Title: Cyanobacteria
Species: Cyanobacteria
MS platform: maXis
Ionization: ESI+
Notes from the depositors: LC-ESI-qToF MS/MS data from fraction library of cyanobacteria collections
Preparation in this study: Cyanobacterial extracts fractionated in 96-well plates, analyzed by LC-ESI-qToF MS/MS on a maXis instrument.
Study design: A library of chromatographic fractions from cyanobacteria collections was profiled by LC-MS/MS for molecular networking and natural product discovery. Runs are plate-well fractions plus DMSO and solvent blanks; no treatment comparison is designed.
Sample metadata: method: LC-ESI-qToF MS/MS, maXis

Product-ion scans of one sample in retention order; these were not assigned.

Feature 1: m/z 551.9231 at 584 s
intense [> 50 %] | 543.3859 528.7273 380.8150 201.0514 421.2651 336.2543 138.0256 359.2512 496.1883 129.9901 323.2726 433.3522 487.2997 511.7815

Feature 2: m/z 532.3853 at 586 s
intense [> 50 %] | 530.3858 529.3803
moderate [10–50 %] | 226.9490 529.8713 521.3660 529.3080 377.2922 447.7700 364.2322 259.9238 408.9498 464.2016 395.2265 430.9297

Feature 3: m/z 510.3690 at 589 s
intense [> 50 %] | 508.5803
moderate [10–50 %] | 507.3111 508.3236 507.3599
faint [≤ 10 %] | 508.4040 478.2348 210.1200 428.1519 373.2101 442.1680 385.3769 500.3514 135.1160 373.7101

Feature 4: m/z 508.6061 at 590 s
intense [> 50 %] | 506.3486 188.1048 505.3175 153.0686 477.3169 232.1259 284.3288 335.2479 124.0797 261.0165 373.2142 398.8828 377.2079 421.2194

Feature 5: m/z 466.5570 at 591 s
intense [> 50 %] | 341.1941 464.3802 415.9028 341.2364 448.4512 463.7740 245.2272 426.2475 456.7459 242.9914 168.0756 351.2054 323.2229 335.4121

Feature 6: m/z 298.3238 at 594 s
intense [> 50 %] | 231.0506 147.0126 274.1710 217.1854 116.1041 175.0955 139.1099 149.1293 228.9544 74.0261 170.1897 296.2603 184.8891 222.0312

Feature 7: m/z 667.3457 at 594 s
intense [> 50 %] | 566.2839 549.2820 503.2369 575.2629
moderate [10–50 %] | 599.4307 521.2798 421.2379 665.5102 492.2126 664.3965 465.2238 600.4388 565.2951 362.9238

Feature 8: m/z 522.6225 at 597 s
intense [> 50 %] | 520.5838 453.1728 184.8808 488.8256 270.3148 503.4087 519.4704 280.8352 274.3426 381.1172 226.1009 285.1475 520.3685 436.3228

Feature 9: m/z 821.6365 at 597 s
intense [> 50 %] | 226.9446 819.5775 390.3577 774.1269 158.9612 243.9565 785.5416 494.1854 271.1018 566.8809 757.7951 818.5892 362.7899 176.0819

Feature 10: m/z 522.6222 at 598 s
intense [> 50 %] | 520.5712 320.8632 270.3098 520.3489 365.2094 488.3343 473.6794 519.4310
moderate [10–50 %] | 520.4789 479.2620 492.2369 118.1225 455.2364 285.1479

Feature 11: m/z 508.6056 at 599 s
intense [> 50 %] | 226.9503 506.3728 442.8679 158.9599 243.0686 306.8966 371.1620
moderate [10–50 %] | 505.5015 201.1585 227.0030 505.3525 210.9862 205.0472 258.3061

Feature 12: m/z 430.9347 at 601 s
intense [> 50 %] | 226.9515
moderate [10–50 %] | 158.9629 429.3193 311.2939
faint [≤ 10 %] | 415.2437 188.0992 320.8650 333.1883 244.1031 429.1677 166.0873 283.2557 350.3402 382.2650

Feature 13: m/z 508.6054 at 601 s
intense [> 50 %] | 467.2698 468.3554 505.3989 223.1037 467.3570 406.7316
moderate [10–50 %] | 438.2567 381.8138 487.3172 499.8525 203.1394 381.2851 494.6024 506.5405

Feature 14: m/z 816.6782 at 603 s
intense [> 50 %] | 462.3601 200.9441 520.2584 430.9209 347.1920 407.1893 281.1193 301.0902 540.9058 677.4847 400.1078 265.9656 646.5463 230.1958

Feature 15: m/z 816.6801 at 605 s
intense [> 50 %] | 226.9534 132.9936 270.9713 429.2456 435.1979 702.6633 609.9687 540.9279 264.3291 370.2245 508.3384 333.2392 595.2240 397.1950

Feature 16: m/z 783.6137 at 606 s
intense [> 50 %] | 393.2968
moderate [10–50 %] | 413.2664 394.3005 414.2689
faint [≤ 10 %] | 301.1415 415.2667 395.3001

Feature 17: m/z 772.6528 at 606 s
intense [> 50 %] | 226.9517
moderate [10–50 %] | 413.2680 430.9154 657.7693 434.3434 251.2383 437.2143 510.3511 693.4458 155.1043 644.7466 634.7641 209.1173 245.0900

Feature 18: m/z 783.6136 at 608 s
intense [> 50 %] | 393.2967 413.2647
moderate [10–50 %] | 394.2990 414.2687
faint [≤ 10 %] | 301.1404 395.2988 189.0146 779.5822 415.2706

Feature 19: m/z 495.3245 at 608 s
intense [> 50 %] | 226.9516 158.9625 414.2685
moderate [10–50 %] | 183.0940 381.0870 377.2966 361.8058 409.0752 429.3015 492.5613 492.2903 225.1776 274.8016 453.7923

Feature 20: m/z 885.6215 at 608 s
intense [> 50 %] | 495.2997
moderate [10–50 %] | 494.5635 413.2654 496.3023 495.5685
faint [≤ 10 %] | 414.2686 226.9523 444.8419 415.3141 278.2038 649.3025 828.5539 507.3517 511.3539

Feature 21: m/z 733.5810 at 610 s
intense [> 50 %] | 430.9088 730.6003 226.9527 393.2881 728.5961 729.6003 729.4879 362.9157 729.5304 430.9642
moderate [10–50 %] | 547.3629 730.4747 712.5909 701.9026

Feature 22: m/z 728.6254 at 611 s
intense [> 50 %] | 726.4476 726.4673 155.0147 662.4363 182.0369 184.9756 282.8870 252.8770 285.0368 439.3132 628.3604 718.7813 277.2514 522.5845

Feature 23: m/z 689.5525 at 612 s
intense [> 50 %] | 226.9519 411.3563 686.3657 551.2490 270.9908 546.4976 687.4994 686.7836
moderate [10–50 %] | 259.2538 687.3856 596.4234 374.2791 687.3241 686.8723

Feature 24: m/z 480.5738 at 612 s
intense [> 50 %] | 477.3483 478.3577
moderate [10–50 %] | 397.2700 479.0135 218.9227 226.9489 461.7651 109.0976 151.0705 244.0252 162.9544 295.2648 433.8201 134.9631

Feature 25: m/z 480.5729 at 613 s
intense [> 50 %] | 215.0445 229.0771 279.1542 447.4261 349.2834 284.3021 444.0770 228.2766 417.6987 243.0628 478.3712 137.1293 477.3751 367.2171

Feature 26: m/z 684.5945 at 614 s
intense [> 50 %] | 158.9626 133.0843 115.1265 667.5299 430.9282 493.3069 647.3064
moderate [10–50 %] | 677.2576 305.3360 525.2828 540.3650 658.1574 611.3267 122.1012

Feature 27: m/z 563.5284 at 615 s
intense [> 50 %] | 430.9186 561.3946 158.9632
moderate [10–50 %] | 362.9269 226.9515 561.4692 430.9775 297.1560 284.3002 505.3723 243.9384 518.2269 541.1793 514.6944

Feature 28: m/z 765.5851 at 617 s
intense [> 50 %] | 226.9518 314.2857 469.2711 763.5013 522.6043 313.2685 343.2792 762.5201 257.1972 498.8913 358.2216 275.2204
moderate [10–50 %] | 537.3054 144.0978

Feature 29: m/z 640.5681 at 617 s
intense [> 50 %] | 571.2901 624.5037 553.2927 623.5046 638.3004 638.4028 569.3027 164.9191 220.0402 327.2025 158.9648 253.9930 597.3179 340.1703

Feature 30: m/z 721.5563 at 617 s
intense [> 50 %] | 226.9495 430.9024 543.5311 719.4681 227.9544 470.6777 542.3782
moderate [10–50 %] | 719.5019 181.1010 633.9858 451.1475 516.3701 149.1441 135.0440
